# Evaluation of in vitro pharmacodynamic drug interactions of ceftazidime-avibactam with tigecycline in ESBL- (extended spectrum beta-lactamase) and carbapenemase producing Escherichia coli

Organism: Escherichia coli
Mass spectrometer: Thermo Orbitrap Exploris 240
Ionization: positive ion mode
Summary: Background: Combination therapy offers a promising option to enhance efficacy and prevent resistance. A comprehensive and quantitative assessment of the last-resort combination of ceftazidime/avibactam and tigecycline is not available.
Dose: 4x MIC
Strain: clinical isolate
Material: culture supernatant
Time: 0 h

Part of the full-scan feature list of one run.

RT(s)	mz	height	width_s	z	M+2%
608	458.297	6.4e5	9	1	-
608	304.150	5.8e5	9	-	-
608	237.134	5.4e5	7	-	-
609	179.128	1.4e6	7	2	-
609	175.108	1.3e6	7	-	-
609	515.256	6.8e5	7	-	-
609	329.182	6.7e5	15	-	-
609	388.135	5.5e5	6	-	-
609	440.214	5.2e5	7	-	-
610	104.070	3.8e6	11	-	-
610	751.372	1.6e6	7	1	10
610	260.124	8.0e5	8	-	-
610	437.250	7.5e5	9	-	-
611	587.260	3.1e6	8	1	-
611	269.151	1.5e6	13	1	15
611	269.173	6.5e5	16	1	-
611	358.246	6.3e5	8	-	-
611	410.155	6.0e5	6	-	-
611	112.087	4.9e5	25	-	-
612	251.150	3.3e6	40	-	-
612	191.102	2.1e6	10	-	-
612	83.060	1.3e6	7	-	-
612	561.798	1.0e6	10	2	-
612	110.071	7.8e5	15	-	-
612	216.086	5.8e5	8	-	-
612	376.182	5.4e5	9	-	-
612	110.057	5.3e5	8	-	-
613	88.039	4.8e6	5	1	-
613	384.187	4.0e6	10	1	-
613	156.077	2.9e6	16	1	6
613	270.181	2.8e6	14	1	-
613	345.249	1.8e6	10	1	-
613	457.240	1.7e6	9	1	-
613	74.060	1.5e6	11	-	-
613	400.209	8.7e5	17	-	-
613	67.291	5.3e5	16	-	-
614	72.081	3.7e6	9	1	-
614	525.339	2.9e6	24	1	-
614	270.158	2.7e6	15	1	-
614	346.054	8.1e5	6	-	-
614	513.314	6.9e5	6	1	-
614	354.213	6.8e5	10	-	-
615	568.272	3.3e6	16	1	5
615	331.161	6.5e5	12	-	-
615	272.135	3.5e6	8	1	-
615	390.187	1.7e6	8	1	-
615	74.060	1.5e6	4	-	-
616	90.055	2.9e6	15	-	-
617	245.121	1.1e6	10	-	-
617	484.203	5.0e5	10	-	-
618	516.313	1.1e6	14	1	-
618	555.229	1.1e6	7	1	-
618	412.184	7.7e5	9	-	-
618	252.153	6.4e5	15	-	-
618	537.266	6.0e5	6	1	-
619	245.106	1.0e6	8	-	-
619	568.259	6.4e5	6	-	-
620	502.250	2.0e6	6	1	-
620	515.281	1.5e6	6	1	-
620	246.110	1.2e6	10	-	-
620	591.297	1.1e6	6	1	-
620	70.064	9.9e5	16	-	-
620	343.172	6.8e5	7	-	-
621	118.086	4.2e6	6	1	42
621	578.266	1.9e6	6	1	-
621	267.095	1.2e6	8	1	-
621	489.219	1.2e6	8	1	-
621	356.142	6.4e5	9	-	-
622	72.081	3.6e6	6	-	-
622	755.355	9.4e5	9	1	18
622	187.107	5.8e5	18	-	-
623	460.312	6.0e6	8	1	3
623	536.307	8.6e5	9	1	-
623	237.963	7.3e5	6	-	-
623	233.956	5.8e5	8	-	-
624	475.239	1.1e6	7	1	-
624	604.281	8.7e5	12	1	-
624	318.166	8.3e5	6	-	-
624	199.082	5.4e5	7	-	-
625	256.165	2.0e6	7	1	-
625	276.107	1.5e6	7	1	-
625	361.171	5.9e5	6	-	-
625	409.255	5.8e5	8	-	-
626	150.058	3.1e6	12	-	-
626	323.184	1.4e6	7	-	-
626	227.655	1.1e6	13	2	-
627	561.798	8.0e5	9	1	-
627	244.129	3.3e6	7	-	-
627	586.282	2.5e6	10	1	5
627	191.102	1.3e6	7	-	-
627	258.156	1.1e6	6	1	-
627	428.286	7.5e5	18	1	-
627	290.123	7.2e5	10	-	-
627	173.092	5.9e5	11	-	-
627	411.235	5.8e5	10	2	-
628	168.077	4.2e6	7	1	-
628	372.187	9.9e5	8	1	-
628	460.233	6.2e5	8	1	-
629	118.086	4.9e6	49	-	-
629	231.097	2.6e6	7	1	-
